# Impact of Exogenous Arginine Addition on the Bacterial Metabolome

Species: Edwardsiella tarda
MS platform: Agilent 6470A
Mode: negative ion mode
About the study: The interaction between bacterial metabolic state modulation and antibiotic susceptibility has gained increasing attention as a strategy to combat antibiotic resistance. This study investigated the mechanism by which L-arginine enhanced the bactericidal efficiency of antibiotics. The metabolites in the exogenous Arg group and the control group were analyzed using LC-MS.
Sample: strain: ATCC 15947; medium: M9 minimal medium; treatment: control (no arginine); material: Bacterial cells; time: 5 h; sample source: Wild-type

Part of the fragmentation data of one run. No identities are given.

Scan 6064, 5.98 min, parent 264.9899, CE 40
264.987 999
216.989 702
244.984 612
178.992 408
204.990 298
224.996 223
176.996 182
245.005 145
116.995 131
197.002 129
128.994 126
194.987 86
221.004 76
156.990 73
137.000 60
161.001 55
140.995 54
181.008 52
184.985 50
205.009 49
166.992 49
185.002 46
130.991 45
132.989 40
220.976 37
154.992 36
68.995 35
200.997 34
149.001 32
225.016 30
112.984 29
164.996 29
198.999 27
196.869 26
236.997 26
96.959 26

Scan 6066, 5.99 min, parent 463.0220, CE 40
295.264 999
78.958 28
185.021 28
110.984 21

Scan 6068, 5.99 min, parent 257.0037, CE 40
216.989 999
236.996 483
257.005 477
116.927 253
188.996 189
140.994 157
228.988 143
192.989 137
170.986 118
92.994 114
190.992 101
142.992 88
168.991 78
209.003 77
152.995 71
176.996 69
161.001 66
197.002 63
173.002 62
196.985 58
166.992 57
189.075 47
132.989 42
180.989 40
120.989 39
208.982 39
212.165 38
214.061 38
104.994 36
128.995 35
225.007 35
68.994 33
108.989 32
193.008 32
189.015 31
181.006 29

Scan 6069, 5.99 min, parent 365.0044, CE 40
365.002 999
221.002 592
200.996 504
218.829 396
241.012 395
324.989 271
256.981 259
304.980 259
228.988 227
261.021 220
284.979 220
193.008 215
180.991 210
173.001 208
152.996 197
240.988 185
190.991 178
344.989 177
276.991 168
216.989 165
281.022 151
232.984 138
218.987 136
87.923 111
236.996 110
103.919 106
238.993 105
116.994 101
179.935 98
178.992 94
278.986 92
268.984 92
92.995 90
188.996 85
166.991 83
316.984 82

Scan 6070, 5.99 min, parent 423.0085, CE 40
423.007 999
255.233 544
278.988 370
298.995 361
190.992 309
254.220 294
402.999 286
210.999 270
202.992 228
250.993 208
218.828 207
314.987 200
230.985 192
226.993 190
78.958 181
228.990 179
128.996 177
318.999 171
276.988 170
218.822 158
200.997 156
218.787 145
222.999 144
342.984 141
382.992 132
146.988 130
355.020 129
167.011 129
112.985 127
178.991 126
271.001 125
248.996 121
187.000 118
302.990 116
188.995 116
140.995 116

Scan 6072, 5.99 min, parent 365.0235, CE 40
221.002 999
200.996 812
241.012 656
173.001 540
261.020 489
284.975 404
256.981 401
344.995 380
304.981 364
228.989 355
324.987 333
190.992 312
216.989 295
152.995 283
193.008 278
180.990 273
240.988 255
236.996 235
218.987 234
276.991 214
116.995 202
103.919 192
128.995 175
179.935 165
278.985 164
264.990 163
232.983 162
213.014 162
221.788 158
166.992 152
238.994 146
178.993 144
212.994 143
209.002 135
87.924 135
194.988 133

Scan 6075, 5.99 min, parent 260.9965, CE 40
260.998 999
240.990 951
154.992 779
220.984 684
221.004 418
90.932 378
200.997 336
241.011 307
192.990 249
173.001 232
104.994 227
146.987 221
115.920 208
146.922 201
99.925 199
92.994 197
219.208 182
116.995 174
232.982 172
170.987 165
68.995 157
152.995 155
180.990 152
166.992 152
212.995 133
194.987 132
128.995 128
204.989 123
216.989 118
144.989 117
190.992 115
151.001 107
197.003 103
164.996 100
193.009 100
176.996 96

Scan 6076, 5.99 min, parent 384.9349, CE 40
112.984 999
217.144 256
240.988 214
216.989 151
248.960 117
221.002 111
180.971 110
232.984 94
364.990 91
236.996 90
320.998 82
324.992 81
200.995 76
92.994 74
268.983 71
173.000 69
221.257 68
128.995 68
152.995 68
190.992 65
344.978 64
194.986 62
204.988 57
260.998 55
193.008 55
180.990 54
142.992 51
278.987 48
166.991 48
211.000 47
116.994 47
300.992 47
68.994 47
254.986 46
280.981 45
137.023 45

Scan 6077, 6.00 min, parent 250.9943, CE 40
190.992 999
210.999 771
231.005 639
230.987 559
182.986 516
116.995 479
210.981 329
140.995 325
202.992 313
183.004 165
154.991 123
166.993 115
147.005 114
144.989 107
171.005 105
167.011 102
186.998 97
222.998 96
219.051 94
164.995 85
162.999 84
92.994 81
132.990 65
116.927 65
207.005 60
183.102 59
183.064 58
187.017 57
68.995 55
211.019 52
143.010 51
94.993 49
112.984 48
180.991 47
136.893 46
181.008 46

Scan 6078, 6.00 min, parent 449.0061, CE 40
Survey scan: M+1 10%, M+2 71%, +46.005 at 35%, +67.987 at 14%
240.989 999
281.248 656
260.996 601
256.984 599
228.988 596
324.992 573
116.927 520
190.993 501
68.994 498
264.989 496
281.002 493
226.993 456
388.997 426
116.995 380
304.986 374
214.993 365
152.996 349
284.978 341
156.991 334
128.996 325
347.906 319
197.003 312
176.997 308
272.996 296
368.997 287
421.017 270
249.846 263
108.989 259

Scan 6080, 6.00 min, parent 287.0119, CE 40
266.984 999
178.992 555
226.993 501
247.002 447
206.987 437
154.992 404
182.987 401
116.995 394
202.993 334
218.987 284
216.989 253
140.995 228
199.000 223
190.992 217
238.993 194
223.000 166
170.987 164
108.989 145
207.007 119
92.994 118
192.989 109
152.995 107
163.017 104
132.990 98
220.984 95
143.011 89
128.995 81
227.014 78
270.942 75
159.005 73
68.994 71
183.024 69
180.990 69
186.999 67
176.996 66
104.995 65

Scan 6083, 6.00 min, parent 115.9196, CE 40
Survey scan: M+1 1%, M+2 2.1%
115.920 999
99.925 564
100.925 17

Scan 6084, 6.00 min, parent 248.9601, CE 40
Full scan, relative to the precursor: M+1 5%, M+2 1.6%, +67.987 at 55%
112.984 999
228.989 541
116.994 133
182.987 91
188.996 90
178.992 79
209.004 75
154.992 62
140.995 61
161.002 52
200.996 50
220.983 42
164.996 38
181.009 31
92.995 31
180.991 31
168.990 30
180.973 29
132.990 28
198.999 24
68.994 23
185.003 22
221.963 22
208.986 22
160.985 20

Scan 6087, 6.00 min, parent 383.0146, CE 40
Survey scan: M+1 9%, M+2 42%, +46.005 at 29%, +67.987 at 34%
238.993 999
218.987 680
190.992 626
259.000 573
279.008 417
210.999 300
231.006 238
299.015 228
220.991 196
302.989 173
92.995 163
322.994 163
256.985 159
140.995 154
152.996 142
362.995 131
196.134 126
342.990 122
116.995 116
214.145 112
179.034 107
206.987 106
121.028 102
178.993 102
228.989 101
232.984 94
274.991 93
216.989 93
254.987 92
226.993 89
173.002 89
188.997 89
266.987 87
204.990 87
169.007 80
182.988 79

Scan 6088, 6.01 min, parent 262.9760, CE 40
242.984 999
218.986 632
194.987 554
202.992 484
223.000 475
222.981 376
128.995 283
214.993 255
166.992 245
243.009 200
156.990 189
178.992 164
116.995 115
179.012 97
92.928 87
92.994 87
176.996 77
159.006 69
203.012 68
198.999 65
154.993 62
68.995 61
173.002 61
132.990 60
175.000 57
183.006 57
148.918 48
186.999 47
197.003 46
235.000 46
182.987 45
199.019 43
147.006 39
164.995 39
137.023 38
99.925 38

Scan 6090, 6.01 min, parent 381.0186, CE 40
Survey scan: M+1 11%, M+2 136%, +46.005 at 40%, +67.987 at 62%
256.980 999
193.007 829
228.988 817
252.989 795
173.001 777
216.989 767
188.997 727
220.044 708
276.991 622
178.993 615
340.986 607
152.995 602
213.015 571
296.998 569
236.997 529
140.995 495
361.006 470
300.990 465
264.990 430
320.996 403
190.993 395
206.987 381
197.002 370
116.928 365
137.024 358
116.995 343
248.996 340
209.002 338
210.999 315
226.993 293
164.996 279
292.987 276
217.011 252
92.994 239
168.989 239
244.983 239

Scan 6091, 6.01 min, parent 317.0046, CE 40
112.984 999
256.982 189
276.988 127
228.989 119
296.996 103
180.972 93
190.993 63
116.994 57
213.017 47
193.008 47
173.001 45
220.229 43
140.995 42
268.986 40
248.996 40
169.008 39
232.981 38
168.991 33
164.996 33
284.975 32
204.989 32
212.997 31
192.991 31
240.990 31
92.995 30
152.995 30
236.998 28
182.987 28
149.001 28
185.003 27
298.995 26
252.990 25
210.999 25
216.991 24
188.996 24
180.991 23

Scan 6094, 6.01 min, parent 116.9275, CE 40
116.928 999
99.925 171
100.925 16

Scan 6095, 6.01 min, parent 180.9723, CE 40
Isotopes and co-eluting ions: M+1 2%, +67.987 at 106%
112.984 999
161.001 183
132.989 140
140.995 125
124.015 123
68.994 112
160.984 87
92.919 85
136.908 47
104.994 36
136.982 33
92.994 29
152.995 29
130.991 23
153.055 22
94.992 21

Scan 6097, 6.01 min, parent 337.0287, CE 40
232.983 999
252.989 524
193.007 519
204.989 518
173.001 479
213.014 456
116.994 388
166.992 381
256.980 297
276.986 263
228.988 262
316.988 251
268.981 239
272.997 225
233.023 217
240.988 194
152.995 184
186.999 180
92.994 165
337.027 162
296.993 155
188.996 150
190.992 148
130.992 126
202.993 115
236.997 112
68.994 106
200.880 99
248.997 97
257.009 97
200.997 96
154.992 96
172.885 91
216.990 85
140.995 83
205.009 81

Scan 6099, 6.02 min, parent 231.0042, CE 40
190.992 999
210.999 719
231.006 562
116.995 399
182.987 386
210.981 354
140.995 289
68.994 252
154.991 95
220.233 93
99.925 88
171.006 71
202.993 68
144.989 62
92.995 62
118.992 60
130.991 59
183.005 57
143.011 51
162.999 48
161.001 46
94.993 45
181.007 45
166.992 44
187.941 43
147.005 41
180.989 39
123.004 39
142.992 39
115.920 37
164.995 37
116.928 37
170.988 32
212.002 29
163.016 28
150.999 28

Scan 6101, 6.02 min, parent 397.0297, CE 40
233.003 999
90.932 682
185.002 676
212.997 669
219.208 621
192.928 574
253.013 572
240.989 514
205.008 513
137.023 437
268.984 430
178.991 412
216.989 411
228.990 397
356.987 389
248.996 374
273.016 357
336.993 352
244.984 344
296.978 341
290.987 337
377.005 329
140.995 306
146.922 305
316.985 302
116.995 283
206.987 268
264.989 260
252.985 258
288.989 248
202.992 246
94.994 209
152.995 200
214.992 197
225.015 193
68.994 191

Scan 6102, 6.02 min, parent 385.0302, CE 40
112.984 999
240.988 251
217.144 194
216.989 153
180.972 141
137.022 120
248.959 109
324.988 108
200.997 107
260.996 106
221.002 98
236.996 93
364.991 90
232.984 86
228.989 86
276.991 84
116.994 79
281.001 78
92.995 75
152.995 74
320.999 73
173.001 71
344.984 70
304.984 65
166.992 64
128.995 62
300.993 60
218.987 56
204.989 55
252.990 53
278.987 49
190.992 49
210.998 49
268.983 48
256.982 48
154.992 47

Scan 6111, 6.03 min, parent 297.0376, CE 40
137.023 999
93.033 376
256.982 286
276.988 207
228.988 195
190.992 80
248.996 76
140.995 75
236.996 58
188.996 45
216.991 42
173.001 42
209.002 40
116.994 36
178.992 32
193.007 31
161.001 30
98.955 28
164.995 27
168.989 25
200.996 25
213.014 23
210.998 23
169.008 22
180.990 21
132.990 21
206.988 20

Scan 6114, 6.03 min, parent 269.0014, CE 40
228.989 999
248.998 813
269.005 373
116.994 232
182.987 205
154.992 152
209.003 150
178.992 148
188.996 142
220.983 125
200.997 120
200.880 119
240.988 119
204.988 110
180.989 103
132.989 102
172.885 94
164.996 90
140.995 84
185.003 70
161.001 64
108.989 62
207.102 62
170.987 58
225.148 57
152.995 57
198.999 54
92.995 48
202.993 47
173.001 43
104.994 41
221.004 41
68.994 39
205.009 36
181.008 32
168.989 29

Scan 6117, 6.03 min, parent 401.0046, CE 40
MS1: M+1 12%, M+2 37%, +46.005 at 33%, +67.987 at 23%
256.983 999
228.988 649
276.990 649
296.996 479
190.992 350
248.995 272
317.004 260
219.999 245
137.023 235
178.992 225
217.008 179
237.015 175
116.995 161
360.996 157
340.988 155
92.995 150
128.995 144
197.001 144
140.994 141
337.010 128
292.986 122
226.993 121
210.999 113
204.989 106
179.010 105
198.998 97
380.984 96
78.958 96
264.990 93
93.034 91
272.998 90
209.002 89
154.991 88
170.987 87
277.024 85
166.993 84

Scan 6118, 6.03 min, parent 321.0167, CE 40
216.989 999
240.989 999
321.015 721
116.927 680
300.993 645
260.999 630
252.987 623
92.994 508
236.994 492
280.985 444
197.003 380
232.981 368
128.994 319
281.014 315
212.997 312
166.992 308
254.984 305
204.989 299
116.994 269
176.996 251
214.992 249
194.987 247
221.081 214
185.002 212
68.994 207
156.991 193
170.987 185
169.008 181
102.999 174
272.997 173
217.009 172
164.996 163
192.991 159
178.993 149
190.993 143
94.994 142

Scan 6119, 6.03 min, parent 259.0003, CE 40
238.992 999
218.986 834
190.992 783
192.989 677
154.992 623
174.998 429
146.937 378
102.947 356
199.000 308
241.144 269
178.992 266
140.995 235
210.999 229
152.995 169
230.986 169
219.007 167
92.995 163
170.987 141
168.991 139
142.992 135
190.928 134
171.006 123
197.154 121
116.995 116
120.990 116
195.005 113
179.144 102
182.987 96
219.839 94
68.995 88
210.980 85
198.981 82
223.134 82
132.990 78
150.999 74
188.997 71

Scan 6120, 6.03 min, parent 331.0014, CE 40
290.989 999
178.992 876
226.993 809
250.993 670
246.998 632
202.992 611
310.994 546
216.989 516
198.999 511
206.987 506
271.002 500
220.875 408
242.985 395
116.995 394
244.983 389
140.994 381
194.988 376
214.994 369
223.000 346
92.928 344
262.994 293
230.987 285
148.918 273
285.029 273
137.024 268
128.995 262
166.992 229
92.995 212
235.000 201
187.000 197
240.989 196
176.996 183
207.006 182
187.017 182
164.996 179
143.011 174

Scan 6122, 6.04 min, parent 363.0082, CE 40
238.992 999
226.993 907
190.992 793
218.847 757
159.005 686
218.987 665
258.999 554
342.989 522
256.983 520
302.984 494
214.993 464
322.979 402
294.981 388
158.977 352
210.998 334
178.992 293
228.989 289
235.000 287
140.994 280
274.994 269
266.987 266
254.987 243
166.992 237
198.999 236
279.010 226
206.986 217
242.987 212
194.987 211
68.994 201
283.002 200
262.993 192
155.010 189
231.006 185
128.995 181
219.006 177
247.000 176

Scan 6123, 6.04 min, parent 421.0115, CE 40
253.217 999
421.012 232
78.958 188
152.995 164
228.988 157
102.947 138
256.984 125
276.991 119
352.854 119
296.997 93
248.996 92
146.937 92
380.996 87
264.989 86
210.999 72
174.878 67
204.989 67
148.957 65
92.995 61
340.984 61
167.010 60
128.995 60
262.859 59
190.992 58
216.989 57
209.002 54
178.992 54
116.995 52
280.868 50
360.992 49
173.002 48
190.926 47
400.996 47
185.003 46
212.996 45
154.992 44

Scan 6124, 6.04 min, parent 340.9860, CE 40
216.989 999
236.995 714
137.023 256
257.002 202
300.989 172
280.980 144
320.997 137
252.988 132
219.243 85
254.985 67
93.033 64
166.992 57
260.979 50
240.989 50
205.010 48
212.996 48
92.994 39
272.995 37
204.990 35
232.983 35
164.995 32
140.995 30
298.943 30
233.004 29
228.989 29
128.995 28
116.994 28
206.987 27
132.989 26
237.999 26
217.992 25
224.997 25
173.001 24
116.927 24
188.997 23
185.001 22

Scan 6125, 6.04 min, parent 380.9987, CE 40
381.003 999
256.980 596
228.987 480
216.988 433
340.983 414
193.007 410
252.987 406
360.998 378
264.989 368
213.014 359
276.990 355
320.994 347
188.996 341
140.995 320
173.001 309
300.989 308
190.992 305
152.995 300
137.023 283
236.997 258
226.992 231
296.995 231
178.992 228
197.002 226
116.927 214
257.009 212
209.002 206
204.990 194
292.983 193
116.995 189
128.995 182
168.990 179
206.987 178
108.989 177
280.982 176
219.246 174

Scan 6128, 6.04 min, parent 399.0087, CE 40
199.133 999
78.958 578
231.006 513
210.999 500
190.991 444
206.987 424
178.992 411
379.000 399
274.996 377
290.985 351
358.993 351
214.991 347
137.023 333
235.002 323
367.154 300
226.993 271
228.989 262
255.006 260
140.994 257
318.985 247
216.989 227
338.990 227
266.987 220
252.990 203
254.985 201
315.010 197
92.928 197
198.998 191
92.995 190
116.995 190
194.923 173
298.994 170
242.987 170
96.968 164
192.958 158
204.989 157

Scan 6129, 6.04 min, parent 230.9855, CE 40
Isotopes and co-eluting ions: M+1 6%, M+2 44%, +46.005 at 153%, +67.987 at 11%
230.986 999
190.992 454
210.999 335
68.994 191
182.987 137
116.995 131
210.981 130
140.995 127
154.991 40
171.005 36
118.991 36
99.924 34
202.993 31
143.010 25
183.006 25
220.216 25
130.992 24
144.989 24
187.941 23
92.994 23
161.001 22
166.992 22
94.993 21
180.989 20
115.919 19
162.999 18
142.991 18
170.987 17
123.004 16
132.989 16
181.008 15
160.986 14
116.927 14
150.999 13
220.189 12
90.998 10

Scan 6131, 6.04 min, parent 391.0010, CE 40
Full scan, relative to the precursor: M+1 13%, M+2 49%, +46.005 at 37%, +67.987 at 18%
266.986 999
286.991 529
216.989 490
306.998 205
370.986 194
220.273 187
302.984 185
330.979 170
350.992 161
290.988 155
178.992 150
218.986 149
190.992 135
262.995 121
116.995 121
238.993 117
242.986 115
219.006 107
198.998 98
68.994 94
358.993 81
283.004 81
217.011 78
176.996 78
264.990 76
154.992 72
152.995 66
156.990 65
164.997 65
210.998 65
244.984 64
323.013 63
203.012 63
214.993 63
227.013 62
270.981 62

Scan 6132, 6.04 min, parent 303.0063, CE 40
284.974 999
268.943 261
282.982 127
216.989 120
285.974 96
178.992 77
262.991 75
198.999 67
214.992 67
242.984 55
194.987 48
219.005 47
166.992 44
223.002 44
254.984 44
266.963 42
202.992 39
235.001 37
92.995 33
210.955 31
154.992 29
128.995 28
116.994 26
269.943 25
283.015 20
222.981 20
150.988 20

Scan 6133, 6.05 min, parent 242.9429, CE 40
174.955 999
146.960 714
202.992 372
222.998 286
194.987 234
92.994 226
222.980 214
116.995 181
128.995 170
118.965 168
166.992 132
182.986 111
183.005 76
203.012 66
156.990 62
154.992 61
220.906 56
214.991 46
178.992 41
68.994 37
176.995 35
155.010 31
132.990 29
112.984 28
160.974 27
78.999 25
152.995 25
223.019 24
159.005 23
179.011 23
186.997 23
162.999 22
146.987 22
130.991 21
174.995 21
202.971 21

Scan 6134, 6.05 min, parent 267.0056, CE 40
226.993 999
247.001 962
178.992 947
206.987 757
216.989 735
140.994 409
198.999 368
220.976 293
116.994 253
115.919 242
218.987 233
218.865 214
128.995 186
130.943 181
190.992 167
192.982 151
238.993 147
198.981 135
182.987 133
68.994 132
92.994 125
207.007 125
197.962 121
120.990 109
168.991 106
100.932 105
154.992 101
202.993 98
94.994 97
170.987 95
136.984 90
176.996 88
197.003 85
161.001 83
143.010 82
183.006 78

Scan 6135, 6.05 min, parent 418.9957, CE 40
228.989 999
294.981 963
255.007 938
214.992 929
266.984 900
234.999 885
219.180 867
314.988 759
275.015 695
178.991 533
270.921 524
216.989 459
295.018 421
226.993 342
398.992 323
334.994 314
244.984 312
248.997 278
206.987 272
154.992 264
298.994 259
92.994 250
242.988 247
264.990 247
290.987 234
202.993 232
378.984 214
402.926 212
315.027 205
359.003 205
250.991 198
116.994 197
318.985 186
68.995 182
128.996 178
302.986 176
